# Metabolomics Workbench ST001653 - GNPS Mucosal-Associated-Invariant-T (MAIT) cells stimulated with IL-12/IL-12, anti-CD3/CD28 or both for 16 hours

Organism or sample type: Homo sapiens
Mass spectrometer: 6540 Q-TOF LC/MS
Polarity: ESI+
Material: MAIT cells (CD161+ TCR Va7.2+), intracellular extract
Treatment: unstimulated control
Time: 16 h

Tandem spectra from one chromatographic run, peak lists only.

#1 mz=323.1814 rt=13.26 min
dominant (>33%) | 189.0429, 235.1298, 236.8548, 323.1836
intermediate (8-33%) | 155.0668, 193.0806, 209.0760, 210.8794, 218.1080, 220.9350, 222.1069, 231.7802, 243.0485, 252.1218, 262.2480, 293.1671, 304.8250
minor (<8%) | 239.8738

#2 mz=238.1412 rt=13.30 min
dominant (>33%) | 87.0434, 88.0493, 109.0642, 139.0730, 147.0807, 149.0973
intermediate (8-33%) | 84.9585, 85.0729, 197.9809, 211.1152
minor (<8%) | 60.9327, 87.0964, 88.1244, 128.8872, 200.1287

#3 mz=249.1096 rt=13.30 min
dominant (>33%) | 84.9598, 108.0735, 123.0799, 133.0994, 136.0607, 153.0887, 204.9027, 233.1124, 249.1077
intermediate (8-33%) | 93.0696, 95.0830, 173.8662, 175.1113, 235.0024
minor (<8%) | 85.0002, 153.1398, 175.1376, 232.1047

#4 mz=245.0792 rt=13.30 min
dominant (>33%) | 95.0613, 109.0630, 132.8862, 160.0414, 177.0496, 210.9214, 215.0860
intermediate (8-33%) | 115.0714, 191.0707, 235.7855
minor (<8%) | 95.0967, 109.1119, 132.9431, 165.0298, 176.2130, 177.0998, 210.9948, 215.1373

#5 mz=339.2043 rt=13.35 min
dominant (>33%) | 81.0498, 123.0781, 149.0951, 194.1510, 241.8857, 249.1448, 267.1556, 276.1832
intermediate (8-33%) | 94.0362, 151.0338, 164.0771, 193.0824, 224.8940, 259.9460, 263.3193, 293.1649, 308.1519, 323.1541

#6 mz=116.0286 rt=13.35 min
dominant (>33%) | 62.9803, 72.9857, 73.9369
intermediate (8-33%) | 77.1020
minor (<8%) | 62.9976, 73.0211, 77.0164

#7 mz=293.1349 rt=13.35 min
dominant (>33%) | 113.0071, 122.0697, 167.9961, 175.8650, 293.1354
intermediate (8-33%) | 84.0783, 135.0421, 181.0835, 181.1602, 195.1012, 195.7871, 206.0935, 234.9349, 251.1518, 253.0740, 253.1904
minor (<8%) | 122.1138, 181.1745

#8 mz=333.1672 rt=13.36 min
dominant (>33%) | 80.0490, 85.0645, 178.1326, 223.1671, 243.0901, 333.1697
intermediate (8-33%) | 80.0751, 114.8928, 174.8745, 201.8308, 225.8389, 289.1436, 301.2120, 301.3361, 315.2013, 316.1443, 318.1767
minor (<8%) | 229.0444

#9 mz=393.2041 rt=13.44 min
dominant (>33%) | 81.0696, 123.0419, 197.9196, 252.8283, 276.8260, 294.1281, 337.1971, 352.1801, 377.2169
intermediate (8-33%) | 81.1025, 90.9759, 123.0526, 192.8529, 301.1701, 302.8420, 319.1497, 337.2418, 375.1846

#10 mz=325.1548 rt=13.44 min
dominant (>33%) | 64.9763, 82.9820, 84.9585, 91.0534, 109.0643, 112.9901, 183.0623, 198.0308, 233.1626, 234.1606, 254.8668
intermediate (8-33%) | 86.0935, 183.0987, 202.1122, 233.1134, 235.1281, 265.2085, 286.9020

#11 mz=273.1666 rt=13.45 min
dominant (>33%) | 84.9582, 95.0139, 102.0545, 111.0774, 142.9324, 143.0769, 156.0233, 164.8715, 211.1029
intermediate (8-33%) | 90.9746, 105.0686, 162.9403, 205.0254, 205.8040, 226.9070, 273.1634
minor (<8%) | 95.0401, 156.0794

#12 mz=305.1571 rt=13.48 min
dominant (>33%) | 305.1556
intermediate (8-33%) | 85.9645, 90.9766, 214.8603, 215.0343, 225.8787, 276.1244
minor (<8%) | 133.8398, 180.8745, 183.8098, 189.0196, 189.1888, 203.1094, 203.1273, 215.0743, 225.9338, 243.8995, 288.8991

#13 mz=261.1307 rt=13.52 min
dominant (>33%) | 84.9596, 172.1413, 178.9969, 261.1289
intermediate (8-33%) | 72.0794, 128.0159, 148.9343, 162.0874, 176.0745, 187.1096
minor (<8%) | 60.9382, 63.0750, 85.0758, 162.1230, 176.1050, 179.0367, 187.1361, 205.2194

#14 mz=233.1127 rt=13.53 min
dominant (>33%) | 84.0790, 105.0014, 109.0510, 154.8802
intermediate (8-33%) | 189.0440
minor (<8%) | 109.0940, 113.1018, 154.9265, 154.9493, 165.8262

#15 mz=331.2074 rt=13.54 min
dominant (>33%) | 331.2098
intermediate (8-33%) | 80.9461, 152.0194, 215.1255, 237.8555, 244.8808, 246.8384, 249.1426, 288.8564
minor (<8%) | 201.8006, 237.9111, 237.9395, 244.1169, 244.9282, 249.2101, 276.1300, 288.9360, 314.9525

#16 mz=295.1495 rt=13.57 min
dominant (>33%) | 82.0634, 90.9748, 122.0301, 125.0037, 222.1811, 232.8487, 235.1298, 265.1341, 279.1519, 295.1476
intermediate (8-33%) | 170.9246, 181.0803, 189.0773, 204.9810, 222.2080, 234.8685, 238.9802
minor (<8%) | 234.8874

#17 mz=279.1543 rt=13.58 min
dominant (>33%) | 80.9481, 92.9486, 121.0388, 216.8757, 221.1094, 279.1524
intermediate (8-33%) | 99.0511, 147.1086, 154.0854, 166.9333, 179.8044, 188.9898, 189.8677, 193.0513, 237.1103, 249.1061, 250.1775, 263.0888

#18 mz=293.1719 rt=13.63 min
dominant (>33%) | 80.0475, 82.9368, 90.9779, 132.1080, 160.1339, 212.9468
intermediate (8-33%) | 91.0894, 164.9178, 212.9113, 213.0129, 213.8999, 221.0952, 240.9770
minor (<8%) | 160.1692

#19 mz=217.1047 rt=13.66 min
dominant (>33%) | 80.9449, 92.9661, 155.9181, 161.0902
intermediate (8-33%) | 63.9348, 93.0019, 104.0694, 111.1237, 118.1179, 177.0942, 202.1282
minor (<8%) | 80.9805, 155.9740

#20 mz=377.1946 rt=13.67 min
dominant (>33%) | 107.0454, 111.0802, 321.1097, 377.1937
intermediate (8-33%) | 81.0678, 112.8941, 134.0443, 202.1071, 222.8426, 223.0927, 223.9187, 242.8635, 291.1540, 315.8581, 317.1623
minor (<8%) | 222.2399, 321.1472, 361.1838

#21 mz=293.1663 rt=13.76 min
dominant (>33%) | 90.9763, 239.9516, 277.1375, 293.1699
intermediate (8-33%) | 86.0944, 111.0798, 112.9569, 179.0683, 190.8373, 204.1068, 217.8660, 221.1122, 233.1147
minor (<8%) | 118.8904, 194.9956, 209.2619, 240.0247, 277.1887

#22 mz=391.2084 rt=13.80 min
dominant (>33%) | 102.0891, 103.0375, 257.0765, 347.1721
intermediate (8-33%) | 123.0410, 165.0497, 178.0935, 219.0955, 235.0949, 237.1172, 242.1808, 261.9171, 289.1295, 329.9981, 349.2011, 362.1476, 391.2101
minor (<8%) | 373.1900

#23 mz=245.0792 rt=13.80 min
dominant (>33%) | 84.0790, 84.9602, 99.0441, 157.0521, 198.9892, 230.1682
intermediate (8-33%) | 60.0429, 70.0945, 98.1130, 148.9076, 157.0958, 214.7887, 230.2075
minor (<8%) | 84.1063, 84.9992, 157.1192, 199.0311

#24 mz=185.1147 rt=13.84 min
dominant (>33%) | 60.9388, 84.9577, 99.9700, 130.1587
intermediate (8-33%) | 84.9471, 96.9635, 99.9597, 129.0580, 168.9583
minor (<8%) | 60.0506, 60.9653, 84.9940, 98.9625, 100.0140, 131.1678, 157.0836, 169.0094

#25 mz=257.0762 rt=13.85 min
dominant (>33%) | 76.9308, 96.9974, 137.0250, 199.9461, 231.9123
intermediate (8-33%) | 167.0000, 198.9259, 199.9857, 232.1305, 242.2454
minor (<8%) | 97.0455, 238.9704

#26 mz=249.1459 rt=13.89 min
dominant (>33%) | 131.0423, 134.9487, 141.0238, 207.0693, 207.1559
intermediate (8-33%) | 103.9676, 131.0747, 139.1189, 178.9256, 185.1321, 198.9304
minor (<8%) | 86.0932, 131.0922, 134.9886, 141.0826

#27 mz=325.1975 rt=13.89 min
dominant (>33%) | 86.0979, 111.0433, 125.0515, 209.1462, 263.8835, 325.1976
intermediate (8-33%) | 80.9475, 80.9642, 83.0081, 183.1461, 233.1649, 251.1531, 257.0726, 291.1520, 295.1139, 318.8042
minor (<8%) | 70.9813, 251.8580

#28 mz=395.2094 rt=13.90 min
dominant (>33%) | 113.1069, 168.1001, 299.0145, 331.1412, 338.8291, 346.8852, 351.1605
intermediate (8-33%) | 64.9784, 83.0791, 208.0727, 208.8897, 250.1512, 266.2070, 312.1834, 337.9955, 354.2012, 355.0873, 380.2396

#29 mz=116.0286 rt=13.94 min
dominant (>33%) | 60.9850, 72.9849, 74.0290
intermediate (8-33%) | 61.0868
minor (<8%) | 61.0278, 73.0271, 74.0863

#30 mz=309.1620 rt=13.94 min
dominant (>33%) | 123.1175, 272.8801, 309.1662
intermediate (8-33%) | 80.9466, 83.0089, 89.0574, 99.0405, 123.0401, 133.0834, 140.9604, 154.9787, 202.0135, 208.0165, 218.1562, 233.8563, 235.0884, 247.1258, 294.1758
